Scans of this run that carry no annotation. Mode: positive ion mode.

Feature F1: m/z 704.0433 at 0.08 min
x=83.0216 y=2
x=310.8668 y=1
x=324.8165 y=1
x=338.2778 y=1
x=494.7472 y=3
x=548.9697 y=2
x=600.8333 y=1
x=609.6814 y=1
x=617.8568 y=2
x=641.8287 y=1
x=643.8430 y=2
x=643.9519 y=4
x=644.0140 y=100
x=644.8365 y=2
x=645.0136 y=14
x=646.0044 y=4
x=648.3909 y=1
x=686.9733 y=3

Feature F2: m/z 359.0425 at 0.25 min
x=119.9998 y=2
x=134.0155 y=2
x=146.0168 y=3
x=174.9364 y=2
x=199.9886 y=8
x=204.0232 y=9
x=226.0029 y=2
x=232.8973 y=2
x=241.0223 y=2
x=255.0277 y=3
x=257.0460 y=3
x=269.0467 y=24
x=287.0586 y=2
x=301.0372 y=10
x=313.0345 y=2
x=315.0486 y=3
x=323.0159 y=2
x=359.0433 y=100

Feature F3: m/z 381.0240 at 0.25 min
x=80.9468 y=24
x=82.9438 y=16
x=114.8915 y=6
x=164.9296 y=8
x=198.8621 y=21
x=200.8984 y=7
x=203.0518 y=100
x=204.0571 y=11
x=207.0071 y=11
x=236.9679 y=5
x=254.8316 y=5
x=255.0310 y=12
x=256.8220 y=6
x=266.8566 y=8
x=286.9419 y=6
x=304.9334 y=5
x=323.0135 y=7
x=381.0241 y=54

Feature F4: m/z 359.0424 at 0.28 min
x=146.0129 y=1
x=175.0457 y=2
x=178.0567 y=2
x=180.9025 y=2
x=199.9873 y=8
x=204.0236 y=4
x=212.9999 y=2
x=226.0081 y=1
x=241.0162 y=2
x=255.0324 y=4
x=257.0439 y=2
x=269.0439 y=19
x=270.0493 y=2
x=287.0537 y=3
x=301.0374 y=10
x=315.0460 y=2
x=323.0199 y=2
x=359.0420 y=100

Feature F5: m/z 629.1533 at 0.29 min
x=203.0547 y=2
x=203.0780 y=2
x=204.0231 y=2
x=247.0650 y=2
x=315.0797 y=10
x=316.0776 y=2
x=337.0604 y=100
x=338.0659 y=14
x=339.0626 y=2
x=476.9425 y=1
x=629.1490 y=8

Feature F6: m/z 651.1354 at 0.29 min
x=182.0405 y=1
x=199.9893 y=2
x=269.0484 y=2
x=315.0788 y=100
x=316.0828 y=19
x=317.0881 y=3
x=337.0584 y=4
x=353.0292 y=2
x=354.0273 y=2
x=355.0320 y=2
x=359.0420 y=71
x=360.0439 y=8
x=375.0036 y=3
x=381.0246 y=3
x=403.0089 y=4
x=438.9810 y=4
x=617.0123 y=1
x=651.1356 y=27

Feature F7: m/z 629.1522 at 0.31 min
x=169.0921 y=1
x=204.0280 y=1
x=233.0490 y=1
x=279.0544 y=3
x=315.0779 y=14
x=337.0090 y=1
x=337.0601 y=100
x=338.0615 y=15
x=339.0576 y=1
x=353.0191 y=1
x=359.0374 y=1
x=396.9775 y=1
x=450.9942 y=1
x=629.1503 y=9

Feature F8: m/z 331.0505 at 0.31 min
x=157.0341 y=4
x=179.8919 y=3
x=181.0656 y=8
x=200.8015 y=5
x=203.0507 y=4
x=207.0477 y=11
x=210.9928 y=3
x=212.0226 y=3
x=213.0527 y=4
x=225.0512 y=10
x=243.0623 y=7
x=244.7240 y=3
x=248.8731 y=3
x=269.0442 y=4
x=271.0221 y=3
x=287.0489 y=20
x=305.0667 y=14
x=331.0515 y=100

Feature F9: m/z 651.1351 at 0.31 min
x=112.8941 y=2
x=199.9910 y=2
x=203.0470 y=2
x=219.0228 y=1
x=269.0452 y=3
x=315.0791 y=100
x=316.0828 y=20
x=317.0863 y=2
x=337.0571 y=2
x=355.0300 y=1
x=359.0423 y=68
x=360.0445 y=10
x=381.0288 y=3
x=403.0058 y=5
x=438.9819 y=6
x=578.8842 y=2
x=617.0403 y=2
x=651.1367 y=31

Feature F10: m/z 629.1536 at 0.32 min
x=175.0458 y=2
x=204.0248 y=2
x=247.0619 y=2
x=279.0480 y=1
x=315.0768 y=14
x=316.0764 y=2
x=337.0118 y=1
x=337.0600 y=100
x=338.0636 y=16
x=339.0637 y=3
x=353.0194 y=1
x=412.9623 y=1
x=451.0033 y=2
x=476.9377 y=2
x=560.9165 y=1
x=629.1556 y=7

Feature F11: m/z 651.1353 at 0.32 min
x=203.0517 y=2
x=255.0305 y=2
x=269.0464 y=2
x=303.0238 y=2
x=315.0790 y=100
x=316.0801 y=9
x=321.0993 y=2
x=337.0559 y=3
x=355.0276 y=2
x=356.0190 y=2
x=359.0430 y=59
x=360.0424 y=7
x=381.0278 y=2
x=397.9995 y=2
x=403.0039 y=4
x=438.9912 y=2
x=614.9949 y=1
x=651.1285 y=21

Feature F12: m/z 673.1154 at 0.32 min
x=204.0210 y=4
x=315.0782 y=46
x=317.0795 y=4
x=337.0602 y=77
x=338.0665 y=4
x=338.9299 y=4
x=375.0176 y=5
x=381.0240 y=28
x=382.0346 y=6
x=383.1131 y=4
x=404.0162 y=4
x=418.9822 y=8
x=456.9584 y=4
x=460.9573 y=5
x=618.9985 y=5
x=632.9761 y=4
x=639.0063 y=4
x=673.1193 y=100

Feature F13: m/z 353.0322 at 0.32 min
x=96.9564 y=5
x=114.8908 y=6
x=147.9710 y=3
x=171.0045 y=4
x=179.9887 y=4
x=207.0157 y=4
x=219.9910 y=4
x=225.0206 y=3
x=247.0392 y=4
x=249.0182 y=4
x=263.0318 y=4
x=295.0254 y=5
x=309.0205 y=3
x=315.0614 y=4
x=327.0385 y=7
x=332.1117 y=8
x=345.0520 y=4
x=353.0343 y=100

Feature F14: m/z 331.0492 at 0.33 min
x=169.0184 y=3
x=171.9959 y=4
x=201.0467 y=6
x=207.0396 y=5
x=221.0365 y=3
x=225.0501 y=14
x=226.9786 y=4
x=241.0508 y=5
x=243.0625 y=6
x=251.0405 y=7
x=287.0517 y=10
x=289.0278 y=5
x=289.0564 y=4
x=304.2176 y=3
x=305.0641 y=25
x=306.0634 y=4
x=323.0763 y=6
x=331.0529 y=100

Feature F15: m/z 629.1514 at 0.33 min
x=204.0232 y=3
x=205.0273 y=2
x=247.0663 y=1
x=277.9268 y=1
x=279.0561 y=5
x=293.0625 y=2
x=315.0799 y=14
x=337.0599 y=100
x=338.0630 y=18
x=339.0645 y=3
x=353.0220 y=3
x=353.0585 y=1
x=396.9895 y=2
x=487.0269 y=1
x=500.9845 y=1
x=537.0760 y=2
x=554.9771 y=1
x=629.1478 y=8

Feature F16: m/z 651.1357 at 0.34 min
x=147.0766 y=4
x=203.0565 y=7
x=315.0798 y=100
x=316.0846 y=8
x=337.0545 y=7
x=353.0312 y=4
x=359.0436 y=47
x=396.9985 y=7
x=403.0047 y=7
x=438.9855 y=4
x=472.9969 y=7
x=498.9310 y=3
x=501.9772 y=4
x=508.0219 y=4
x=577.0140 y=6
x=585.4750 y=4
x=617.0253 y=4
x=651.1320 y=39

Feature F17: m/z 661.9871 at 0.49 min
x=315.0732 y=8
x=375.3194 y=7
x=399.8590 y=5
x=460.9115 y=7
x=460.9637 y=7
x=469.0148 y=8
x=477.9944 y=9
x=522.9063 y=7
x=524.9654 y=8
x=541.9078 y=8
x=569.4186 y=7
x=576.9370 y=5
x=590.5040 y=11
x=622.0248 y=18
x=643.2730 y=5
x=659.9863 y=100

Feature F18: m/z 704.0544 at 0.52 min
x=83.0213 y=6
x=173.0728 y=6
x=203.0642 y=7
x=216.1291 y=8
x=253.9127 y=6
x=272.9795 y=7
x=337.0586 y=5
x=402.8417 y=6
x=504.8742 y=7
x=526.0322 y=10
x=618.6475 y=7
x=643.9481 y=11
x=644.0121 y=100
x=644.9070 y=7
x=645.0160 y=26
x=646.0314 y=5
x=672.8888 y=6
x=678.9400 y=7

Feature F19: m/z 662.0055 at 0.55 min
x=159.0719 y=6
x=176.0506 y=9
x=331.0558 y=11
x=353.0383 y=9
x=400.7478 y=9
x=411.0025 y=10
x=520.0310 y=10
x=535.0317 y=9
x=558.9363 y=7
x=574.0526 y=10
x=614.4973 y=13
x=619.8120 y=7
x=622.0460 y=17
x=631.9745 y=5
x=659.9870 y=100

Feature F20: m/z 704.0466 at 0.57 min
x=86.0923 y=5
x=306.8640 y=4
x=346.0816 y=4
x=464.9459 y=3
x=526.9562 y=5
x=528.3973 y=5
x=596.6654 y=3
x=612.8238 y=4
x=643.0729 y=3
x=644.0098 y=100
x=645.0184 y=16
x=646.0356 y=10
x=652.6145 y=4
x=664.4926 y=4
x=686.9007 y=4

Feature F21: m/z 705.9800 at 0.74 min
x=150.0748 y=2
x=158.9633 y=4
x=438.8569 y=2
x=455.9822 y=3
x=476.9791 y=3
x=536.8199 y=3
x=574.9517 y=2
x=590.7663 y=3
x=602.0209 y=3
x=603.0416 y=3
x=618.8312 y=2
x=643.9011 y=3
x=644.0104 y=100
x=644.2138 y=3
x=644.8768 y=3
x=645.0153 y=26
x=646.0294 y=3
x=705.9742 y=11

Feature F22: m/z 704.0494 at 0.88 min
x=82.9456 y=5
x=342.8969 y=4
x=480.9426 y=3
x=538.7966 y=4
x=552.8289 y=3
x=598.9083 y=2
x=602.0227 y=3
x=627.8761 y=4
x=636.6348 y=3
x=643.9495 y=9
x=644.0137 y=100
x=645.0105 y=13
x=646.0156 y=7
x=655.2112 y=4
x=658.7320 y=2
x=664.9520 y=4
x=670.9752 y=2
x=685.9811 y=4

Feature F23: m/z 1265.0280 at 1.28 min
x=642.8262 y=8
x=643.9153 y=7
x=644.0118 y=100
x=645.0209 y=17
x=646.0240 y=24
x=820.7374 y=9
x=1006.3153 y=14
x=1101.7135 y=6
x=1136.6935 y=6
x=1166.8256 y=9
x=1184.6423 y=7
x=1189.1954 y=8
x=1243.4875 y=7

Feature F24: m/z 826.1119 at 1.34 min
x=188.0794 y=10
x=203.0481 y=9
x=205.0963 y=32
x=249.0548 y=8
x=351.9495 y=11
x=380.9908 y=16
x=464.0455 y=6
x=476.9840 y=7
x=478.9616 y=6
x=483.0048 y=9
x=498.8937 y=8
x=511.7595 y=6
x=558.0165 y=9
x=559.7949 y=5
x=621.8560 y=10
x=622.0352 y=100
x=623.0356 y=13
x=644.0044 y=8

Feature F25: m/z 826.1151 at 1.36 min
x=188.0704 y=17
x=189.0729 y=11
x=205.0963 y=21
x=206.1038 y=8
x=309.9476 y=7
x=395.9612 y=7
x=524.6327 y=5
x=540.0061 y=7
x=561.9576 y=5
x=572.8360 y=5
x=585.7566 y=7
x=621.9825 y=13
x=622.0256 y=100
x=623.0273 y=7
x=624.0332 y=13
x=644.0248 y=9
x=651.0043 y=9
x=747.0168 y=5

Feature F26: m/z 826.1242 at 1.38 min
x=188.0667 y=16
x=203.0540 y=6
x=203.1846 y=7
x=205.0915 y=22
x=223.9404 y=8
x=254.1035 y=6
x=393.9701 y=7
x=440.8190 y=10
x=456.7614 y=7
x=508.9125 y=7
x=565.0128 y=6
x=622.0307 y=100
x=622.9380 y=6
x=623.0370 y=8
x=644.0110 y=5
x=720.7631 y=5
x=768.9369 y=9
x=824.0742 y=5

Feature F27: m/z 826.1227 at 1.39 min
x=133.0833 y=4
x=136.0051 y=4
x=188.0675 y=21
x=205.0962 y=24
x=206.0836 y=4
x=206.1077 y=5
x=225.0265 y=5
x=476.0270 y=4
x=497.0382 y=4
x=508.9919 y=4
x=526.8120 y=5
x=593.1194 y=5
x=622.0282 y=100
x=623.0309 y=30
x=633.0406 y=4
x=644.0135 y=18
x=732.3807 y=6
x=742.9769 y=4

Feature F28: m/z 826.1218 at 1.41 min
x=188.0721 y=16
x=205.0950 y=35
x=206.1044 y=5
x=248.9839 y=7
x=249.0579 y=11
x=469.0837 y=7
x=538.0163 y=5
x=616.9993 y=5
x=621.1856 y=4
x=621.8996 y=8
x=622.0316 y=100
x=623.0441 y=11
x=624.0322 y=6
x=644.0264 y=5
x=645.0281 y=4
x=700.9606 y=5
x=737.5924 y=5
x=782.1257 y=5

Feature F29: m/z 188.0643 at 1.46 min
x=89.0375 y=17
x=100.9927 y=18
x=115.0547 y=17
x=118.0605 y=21
x=142.0623 y=19
x=143.0696 y=17
x=144.0771 y=34
x=146.0005 y=22
x=146.0582 y=100
x=147.0589 y=37
x=148.9729 y=13
x=170.0491 y=17

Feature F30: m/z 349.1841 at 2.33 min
x=140.0717 y=5
x=163.0074 y=5
x=181.0107 y=3
x=196.0731 y=4
x=202.0859 y=3
x=226.9683 y=9
x=244.9829 y=10
x=262.9896 y=13
x=269.1589 y=4
x=280.9978 y=6
x=304.0017 y=5
x=349.1820 y=100

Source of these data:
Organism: Homo sapiens
Instrument: maXis
Preparation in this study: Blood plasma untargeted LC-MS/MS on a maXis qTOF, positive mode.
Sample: time: 030 min after dosing; treatment: probe drugs (omeprazole, dextromethorphan, caffeine, midazolam); material: blood plasma; clinical group: after antibiotics; method: LC-MS/MS positive mode maXis
Dataset: INN - Drug Metabolism Blood
